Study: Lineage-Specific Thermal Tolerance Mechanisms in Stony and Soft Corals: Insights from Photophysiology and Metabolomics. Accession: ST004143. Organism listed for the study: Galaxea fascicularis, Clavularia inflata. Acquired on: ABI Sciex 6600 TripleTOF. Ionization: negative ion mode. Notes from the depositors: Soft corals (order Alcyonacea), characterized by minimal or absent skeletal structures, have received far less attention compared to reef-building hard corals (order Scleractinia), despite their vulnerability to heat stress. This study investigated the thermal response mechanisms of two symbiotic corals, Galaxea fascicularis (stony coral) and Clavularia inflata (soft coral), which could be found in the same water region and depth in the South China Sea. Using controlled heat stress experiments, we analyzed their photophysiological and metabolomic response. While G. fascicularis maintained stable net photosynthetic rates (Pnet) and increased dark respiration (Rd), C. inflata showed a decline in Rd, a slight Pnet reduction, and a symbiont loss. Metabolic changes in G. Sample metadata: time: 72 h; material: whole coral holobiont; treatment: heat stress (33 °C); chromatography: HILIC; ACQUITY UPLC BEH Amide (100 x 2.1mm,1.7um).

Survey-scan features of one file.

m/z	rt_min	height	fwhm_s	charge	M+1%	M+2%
821.548	0.86	2.7e6	3	-	-	-
843.522	0.86	2.5e6	5	-	-	-
427.262	0.86	2.5e6	3	-	-	-
113.024	0.86	2.3e6	3	-	-	-
554.272	0.86	1.8e6	8	-	-	-
124.999	0.86	1.7e6	9	-	-	-
265.148	0.86	1.7e6	8	-	-	-
100.814	0.86	1.6e6	4	-	-	-
84.830	0.86	1.2e6	3	-	-	-
155.036	0.86	1.1e6	11	-	-	-
401.246	0.87	9.2e6	4	1	35	-
89.014	0.87	5.4e6	14	-	-	-
391.286	0.87	4.9e6	4	-	-	-
439.180	0.87	3.4e6	5	-	-	-
425.328	0.87	3.3e6	3	-	-	-
976.686	0.87	3.1e6	4	-	-	-
316.200	0.87	2.7e6	3	-	-	-
857.543	0.87	2.2e6	4	-	-	-
212.002	0.87	2.1e6	14	-	-	-
94.981	0.87	2.0e6	12	-	-	-
253.254	0.87	1.8e6	5	-	-	-
170.011	0.87	1.6e6	11	-	-	-
460.284	0.87	1.4e6	5	-	-	-
293.212	0.88	8.2e6	4	-	-	-
409.296	0.88	6.3e6	3	-	-	-
295.228	0.88	2.6e6	3	-	-	-
572.417	0.88	2.3e6	7	-	-	-
415.262	0.88	2.1e6	4	-	-	-
792.555	0.88	1.6e6	4	-	-	-
489.171	0.88	1.4e6	3	-	-	-
709.432	0.89	4.5e6	4	1	32	-
847.399	0.89	1.8e6	13	-	-	-
415.179	0.89	1.5e6	11	-	-	-
325.202	0.90	6.0e6	4	-	-	-
462.372	0.90	3.3e6	3	-	-	-
849.402	0.90	2.5e6	9	-	-	-
879.390	0.90	2.0e6	8	-	-	-
791.356	0.90	1.8e6	7	-	-	-
505.170	0.92	5.1e6	4	-	-	-
666.323	0.92	5.0e6	3	-	-	-
507.168	0.92	4.3e6	4	-	-	-
319.989	0.92	3.9e6	4	-	-	-
321.987	0.92	3.4e6	5	-	-	-
493.065	0.92	1.4e6	3	-	-	-
851.417	0.92	1.3e6	5	-	-	-
483.188	0.93	7.2e6	4	1	30	103
181.842	0.93	6.6e6	11	-	-	-
241.768	0.93	3.2e6	9	-	-	-
654.342	0.95	9.1e6	6	1	42	-
652.344	0.95	8.0e6	8	1	42	-
179.867	0.95	6.8e6	5	-	-	-
175.872	0.95	4.8e6	6	-	-	-
845.498	0.95	1.6e6	6	-	-	-
638.328	0.96	5.4e6	7	1	39	-
698.368	0.96	4.3e6	3	-	-	-
696.368	0.96	4.0e6	4	-	-	-
198.799	0.96	3.9e6	7	-	-	-
176.850	0.96	3.5e6	10	-	-	-
463.225	0.96	1.8e6	9	-	-	-
641.329	0.96	1.6e6	7	-	-	-
285.052	0.96	1.0e6	10	-	-	-
242.749	0.97	4.6e6	8	-	-	-
463.189	0.97	2.7e6	3	-	-	-
818.462	0.97	1.6e6	8	-	-	-
200.797	0.97	1.6e6	7	-	-	-
170.920	0.97	1.5e6	7	-	-	-
286.740	0.97	1.5e6	8	-	-	-
833.481	0.97	1.4e6	8	-	-	-
236.756	0.98	4.7e6	8	-	-	-
142.917	0.98	4.2e6	9	-	-	-
684.352	0.98	3.6e6	5	-	-	-
461.191	0.98	2.4e6	3	-	-	-
160.839	0.98	1.4e6	6	-	-	-
160.015	0.98	1.0e6	6	-	-	-
295.192	0.98	1.0e6	7	-	-	-
243.765	0.99	5.3e6	9	-	-	-
640.326	0.99	4.7e6	7	-	-	-
682.354	0.99	2.8e6	4	-	-	-
881.392	0.99	2.5e6	9	-	-	-
245.764	0.99	2.5e6	9	-	-	-
463.379	0.99	2.0e6	4	-	-	-
595.422	0.99	2.0e6	6	-	-	-
417.147	0.99	1.9e6	5	-	-	-
159.835	0.99	1.0e6	6	-	-	-
179.844	1.00	6.8e6	11	-	-	-
196.801	1.00	2.4e6	6	-	-	-
256.058	1.00	1.7e6	6	-	-	-
267.983	1.00	1.5e6	10	-	-	-
523.258	1.00	1.4e6	7	-	-	-
269.980	1.00	1.4e6	9	-	-	-
159.031	1.00	1.2e6	7	-	-	-
181.052	1.00	9.1e5	5	-	-	-
78.924	1.01	4.2e6	8	-	-	-
80.922	1.01	3.9e6	10	-	-	-
140.919	1.01	3.8e6	10	-	-	-
78.924	1.01	3.0e6	3	-	-	-
182.840	1.01	2.5e6	9	-	-	-
172.918	1.01	1.9e6	8	-	-	-
656.320	1.01	1.7e6	3	-	-	-
876.556	1.01	1.0e6	5	-	-	-
862.541	1.03	7.9e6	7	1	51	103
830.478	1.03	2.8e6	10	1	50	105
848.525	1.03	2.1e6	5	-	-	-
167.108	1.03	1.3e6	7	-	-	-
78.922	1.04	9.1e6	5	-	-	-
267.197	1.04	4.4e6	14	1	20	-
588.413	1.04	4.1e6	5	-	-	-
507.186	1.04	2.7e6	4	-	-	-
407.207	1.04	2.1e6	10	-	-	-
850.525	1.04	1.9e6	5	-	-	-
385.259	1.04	1.6e6	3	-	-	-
806.478	1.04	1.5e6	5	-	-	-
277.181	1.04	9.4e5	3	-	-	-
417.241	1.05	7.6e6	6	1	27	-
434.258	1.05	3.7e6	6	-	-	-
911.498	1.05	2.5e6	4	1	56	-
509.184	1.05	2.5e6	5	-	-	-
277.217	1.05	1.9e6	6	-	-	-
377.197	1.05	1.9e6	6	-	-	-
294.216	1.05	1.4e6	5	-	-	-
136.943	1.05	1.2e6	5	-	-	-
234.016	1.05	8.6e5	5	-	-	-
145.016	1.05	7.7e5	3	-	-	-
303.233	1.06	6.6e6	8	1	32	-
281.249	1.06	2.5e6	7	-	-	-
279.233	1.06	2.4e6	7	-	-	-
283.264	1.06	2.4e6	5	-	-	-
389.164	1.06	2.1e6	7	-	-	-
572.417	1.06	1.7e6	4	-	-	-
367.216	1.06	1.4e6	7	-	-	-
347.187	1.06	1.1e6	3	-	-	-
170.046	1.06	1.0e6	7	-	-	-
375.290	1.06	9.6e5	3	-	-	-
337.239	1.07	8.9e6	5	1	24	-
255.233	1.07	7.6e6	7	1	17	-
997.556	1.07	5.6e6	5	1	48	-
366.273	1.07	4.3e6	8	-	-	-
885.482	1.07	4.3e6	7	1	72	-
152.996	1.07	2.4e6	8	-	-	-
271.207	1.07	2.2e6	3	-	-	-
253.218	1.07	2.1e6	5	-	-	-
313.181	1.07	1.8e6	4	-	-	-
269.191	1.07	1.8e6	3	-	-	-
185.010	1.07	1.6e6	4	-	-	-
580.362	1.07	1.5e6	3	-	-	-
460.283	1.07	1.5e6	6	-	-	-
212.002	1.07	1.3e6	7	-	-	-
104.025	1.07	1.3e6	7	-	-	-
419.257	1.07	1.3e6	5	-	-	-
72.993	1.07	1.1e6	3	-	-	-
182.010	1.07	1.0e6	3	-	-	-
315.197	1.08	5.7e6	11	-	-	-
209.118	1.08	3.7e6	9	-	-	-
359.223	1.08	3.2e6	6	-	-	-
311.186	1.08	2.4e6	3	-	-	-
227.165	1.08	2.3e6	9	-	-	-
112.999	1.08	2.0e6	6	-	-	-
97.029	1.08	2.0e6	4	-	-	-
353.233	1.08	1.6e6	5	-	-	-
287.165	1.08	1.5e6	4	-	-	-
462.299	1.08	1.4e6	3	-	-	-
295.228	1.09	9.4e6	5	1	16	-
116.025	1.09	9.1e6	38	-	-	-
293.212	1.09	4.6e6	11	-	-	-
509.242	1.09	4.2e6	3	-	-	-
289.181	1.09	3.7e6	7	-	-	-
768.599	1.09	1.8e6	5	-	-	-
741.507	1.09	1.7e6	3	-	-	-
327.233	1.09	1.4e6	5	-	-	-
119.025	1.09	1.1e6	3	-	-	-
950.670	1.10	8.6e6	6	1	45	18
103.015	1.10	7.8e6	5	-	-	-
339.218	1.10	7.5e6	5	-	-	-
291.197	1.10	7.2e6	10	-	-	-
839.497	1.10	5.8e6	9	-	-	-
838.485	1.10	4.7e6	6	-	-	-
161.995	1.10	2.7e6	23	-	-	-
114.934	1.10	2.6e6	5	-	-	-
835.468	1.10	2.1e6	5	-	-	-
118.927	1.10	1.7e6	7	-	-	-
145.052	1.10	1.3e6	4	-	-	-
265.148	1.10	1.1e6	6	-	-	-
347.259	1.11	3.9e6	9	-	-	-
86.008	1.11	3.5e6	54	-	-	-
80.965	1.11	3.4e6	9	-	-	-
447.325	1.11	2.8e6	4	-	-	-
283.192	1.11	2.1e6	5	-	-	-
797.546	1.12	5.6e6	6	-	-	-
814.486	1.12	3.2e6	9	-	-	-
188.398	1.12	2.4e6	27	-	-	-
110.000	1.12	2.3e6	75	-	-	-
94.005	1.12	1.8e6	5	-	-	-
819.529	1.14	7.8e6	10	-	-	-
555.272	1.14	5.1e6	8	-	-	-
632.457	1.14	3.0e6	8	-	-	-
487.280	1.14	3.0e6	9	-	-	-
165.990	1.14	2.5e6	8	-	-	-
429.278	1.14	2.2e6	5	-	-	-
503.209	1.14	1.5e6	5	-	-	-
837.482	1.15	7.3e6	7	-	-	-
101.321	1.15	6.0e6	7	-	-	-
279.197	1.15	2.3e6	7	-	-	-
182.047	1.15	2.1e6	7	-	-	-
771.518	1.16	5.9e6	10	1	64	-
783.531	1.16	5.5e6	5	1	43	-
97.030	1.16	2.3e6	4	-	-	-
84.830	1.16	2.3e6	5	-	-	-
980.717	1.17	7.5e6	8	-	-	-
813.483	1.17	6.3e6	9	-	-	-
815.498	1.17	5.7e6	13	1	66	-
805.513	1.17	4.4e6	8	-	-	-
363.231	1.17	3.8e6	10	-	-	-
665.394	1.17	3.5e6	9	-	-	-
401.246	1.17	2.7e6	5	-	-	-
78.959	1.17	2.6e6	9	-	-	-
161.011	1.17	2.4e6	11	-	-	-
107.036	1.17	2.4e6	112	-	-	-
102.010	1.17	2.4e6	100	-	-	-
840.501	1.17	2.3e6	11	-	-	-
205.000	1.18	9.5e6	70	-	-	-
269.212	1.18	9.3e6	6	-	-	-
79.030	1.18	7.4e6	13	-	-	-
199.134	1.18	6.8e6	9	-	-	-
121.004	1.18	3.8e6	80	-	-	-
251.165	1.18	2.7e6	9	-	-	-
998.560	1.18	2.4e6	5	-	-	-
969.523	1.18	2.2e6	14	-	-	-
117.929	1.19	6.4e6	41	-	-	-
491.187	1.19	5.7e6	9	1	29	-
79.957	1.19	4.4e6	32	-	-	-
795.518	1.19	4.1e6	13	-	-	-
380.254	1.19	3.2e6	8	-	-	-
463.319	1.19	2.2e6	7	-	-	-
381.264	1.19	2.1e6	5	-	-	-
171.068	1.19	1.4e6	96	-	-	-
435.288	1.20	8.9e6	13	1	29	-
981.721	1.20	4.7e6	7	-	-	-
820.532	1.20	3.3e6	8	-	-	-
1132.838	1.20	2.4e6	3	-	-	-
785.451	1.20	1.2e6	8	-	-	-
94.312	1.20	1.1e6	4	-	-	-
477.172	1.21	6.3e6	11	1	30	-
966.702	1.21	3.7e6	8	1	86	-
313.181	1.21	3.4e6	5	-	-	-
194.046	1.21	2.0e6	9	-	-	-
85.166	1.21	1.5e6	3	-	-	-
459.249	1.21	1.3e6	5	-	-	-
421.273	1.21	1.2e6	11	-	-	-
331.192	1.22	7.7e6	13	-	-	-
792.502	1.22	7.1e6	13	-	-	-
167.108	1.22	4.8e6	6	-	-	-
726.553	1.22	4.5e6	11	-	-	-
84.830	1.22	4.5e6	6	-	-	-
198.006	1.22	1.8e6	48	-	-	-
762.455	1.22	1.8e6	13	-	-	-
80.002	1.22	1.3e6	38	-	-	-
713.541	1.22	1.3e6	15	-	-	-
304.236	1.22	1.2e6	8	-	-	-
952.686	1.23	6.6e6	7	1	54	-
265.181	1.23	6.4e6	7	-	-	-
122.000	1.23	6.3e6	37	-	-	-
108.020	1.23	4.5e6	16	-	-	-
106.005	1.23	4.3e6	63	-	-	-
104.025	1.23	1.9e6	54	-	-	-
588.448	1.23	1.8e6	8	-	-	-
779.499	1.23	1.5e6	11	-	-	-
954.525	1.23	1.2e6	22	-	-	-
656.357	1.23	1.1e6	7	-	-	-
617.439	1.23	1.1e6	7	-	-	-
128.035	1.23	1.0e6	16	-	-	-
140.986	1.25	3.3e6	33	-	-	-
124.972	1.25	2.4e6	33	-	-	-
938.670	1.25	2.2e6	5	-	-	-
136.015	1.25	1.7e6	44	-	-	-
930.610	1.25	1.6e6	16	-	-	-
146.000	1.25	1.3e6	50	-	-	-
97.004	1.25	1.3e6	51	-	-	-
777.483	1.25	1.2e6	5	-	-	-
293.212	1.25	1.1e6	4	-	-	-
94.313	1.25	1.0e6	3	-	-	-
84.020	1.25	9.5e5	37	-	-	-
637.428	1.26	3.7e6	11	-	-	-
712.537	1.26	2.7e6	11	-	-	-
924.655	1.26	2.4e6	9	1	65	-
149.011	1.26	1.3e6	47	-	-	-
357.207	1.26	1.1e6	9	-	-	-
393.218	1.26	1.1e6	10	-	-	-
150.056	1.26	1.0e6	28	-	-	-
887.530	1.26	1.0e6	3	-	-	-
188.021	1.26	9.3e5	39	-	-	-
117.046	1.26	6.3e5	5	-	-	-
109.004	1.27	6.3e6	88	-	-	-
215.002	1.27	2.1e6	14	-	-	-
234.016	1.27	8.9e5	38	-	-	-
364.234	1.27	6.1e5	3	-	-	-
293.176	1.28	1.3e6	7	-	-	-
333.169	1.28	1.0e6	4	-	-	-
123.979	1.28	1.0e6	22	-	-	-
99.020	1.29	8.0e6	17	-	-	-
789.483	1.29	3.9e6	13	1	60	-
172.025	1.29	3.7e6	14	-	-	-
320.231	1.29	9.3e5	5	-	-	-
763.558	1.29	9.0e5	5	-	-	-
266.184	1.29	8.6e5	6	-	-	-
780.504	1.29	8.5e5	4	-	-	-
1068.546	1.29	8.1e5	7	-	-	-
387.148	1.30	4.6e6	8	1	16	-
96.009	1.30	4.4e6	17	-	-	-
563.230	1.30	3.8e6	7	1	38	-
389.164	1.30	3.0e6	12	1	37	-
148.040	1.30	2.0e6	9	-	-	-
625.269	1.30	1.4e6	8	-	-	-
749.452	1.30	1.1e6	12	-	-	-
118.965	1.30	1.1e6	86	-	-	-
534.329	1.30	1.0e6	11	-	-	-
913.595	1.30	1.0e6	16	-	-	-
173.058	1.30	8.0e5	7	-	-	-
243.175	1.30	7.0e5	3	-	-	-
93.022	1.30	5.8e5	9	-	-	-
757.503	1.31	4.6e6	16	1	52	16
761.452	1.31	3.4e6	15	-	-	-
375.218	1.31	1.8e6	12	-	-	-
596.393	1.31	1.6e6	9	-	-	-
180.005	1.31	7.4e5	5	-	-	-
103.015	1.32	9.0e6	40	-	-	-
134.895	1.32	1.9e6	18	-	-	-
165.092	1.32	1.8e6	7	-	-	-
189.005	1.32	1.5e6	49	-	-	-
338.242	1.32	1.4e6	13	-	-	-
176.010	1.32	9.2e5	13	-	-	-
921.653	1.32	8.1e5	3	-	-	-
84.830	1.33	5.2e6	7	-	-	-
85.054	1.33	4.5e6	14	-	-	-
84.942	1.33	2.4e6	13	-	-	-
85.166	1.33	2.1e6	9	-	-	-
124.040	1.33	1.9e6	11	-	-	-
166.051	1.33	1.4e6	22	-	-	-
127.004	1.33	1.3e6	13	-	-	-
628.326	1.33	1.2e6	13	-	-	-
570.402	1.33	1.1e6	10	-	-	-
579.285	1.33	1.1e6	9	-	-	-
551.254	1.33	7.7e5	7	-	-	-
931.614	1.33	7.4e5	10	-	-	-
856.573	1.33	6.3e5	11	-	-	-
245.013	1.33	5.0e5	9	-	-	-
582.379	1.34	8.0e6	10	1	29	35
99.020	1.34	7.6e6	3	-	-	-
208.000	1.34	2.5e6	64	-	-	-
735.436	1.34	2.2e6	15	1	47	-
221.118	1.34	2.0e6	13	-	-	-
193.000	1.34	1.7e6	24	-	-	-
769.490	1.34	1.5e6	9	-	-	-
178.051	1.34	1.2e6	10	-	-	-
139.040	1.34	9.2e5	7	-	-	-
672.445	1.34	8.8e5	3	-	-	-
164.010	1.34	7.8e5	40	-	-	-
921.561	1.34	6.3e5	14	-	-	-
635.414	1.34	6.2e5	7	-	-	-
137.011	1.34	5.8e5	5	-	-	-
309.198	1.34	5.2e5	5	-	-	-
609.397	1.36	9.1e6	13	1	38	-
135.031	1.36	7.3e6	81	-	-	-
187.025	1.36	1.9e6	12	-	-	-
623.414	1.36	1.7e6	11	1	51	-
558.401	1.36	1.6e6	10	-	-	-
920.650	1.36	1.2e6	5	-	-	-
153.031	1.36	1.1e6	8	-	-	-
626.328	1.36	1.1e6	7	-	-	-
99.926	1.36	1.0e6	25	-	-	-
165.020	1.36	7.0e5	18	-	-	-
72.009	1.36	4.9e5	7	-	-	-
100.999	1.37	4.7e6	46	-	-	-
170.997	1.37	2.5e6	9	-	-	-
436.274	1.37	2.3e6	12	-	-	-
589.407	1.37	1.5e6	13	-	-	-
265.148	1.37	1.3e6	63	-	-	-
231.016	1.37	8.3e5	9	-	-	-
209.058	1.37	7.1e5	9	-	-	-
164.047	1.37	7.1e5	10	-	-	-
750.457	1.37	6.5e5	9	-	-	-
116.025	1.38	8.3e6	7	-	-	-
462.300	1.38	1.9e6	17	-	-	-
570.300	1.38	9.5e5	11	-	-	-
177.989	1.38	9.0e5	17	-	-	-
158.036	1.38	7.8e5	34	-	-	-
158.000	1.38	7.2e5	5	-	-	-
150.992	1.38	6.9e5	11	-	-	-
254.096	1.38	6.8e5	5	-	-	-
434.258	1.38	6.2e5	3	-	-	-
120.020	1.39	2.4e6	100	-	-	-
230.013	1.39	1.9e6	22	-	-	-
751.467	1.39	1.5e6	13	-	-	-
84.009	1.39	1.0e6	12	-	-	-
141.092	1.39	9.2e5	5	-	-	-
587.393	1.39	7.2e5	4	-	-	-
96.057	1.39	7.1e5	11	-	-	-
608.387	1.39	6.2e5	10	-	-	-
79.018	1.39	5.4e5	4	-	-	-
953.521	1.40	1.7e6	27	-	-	-
137.995	1.40	1.4e6	39	-	-	-
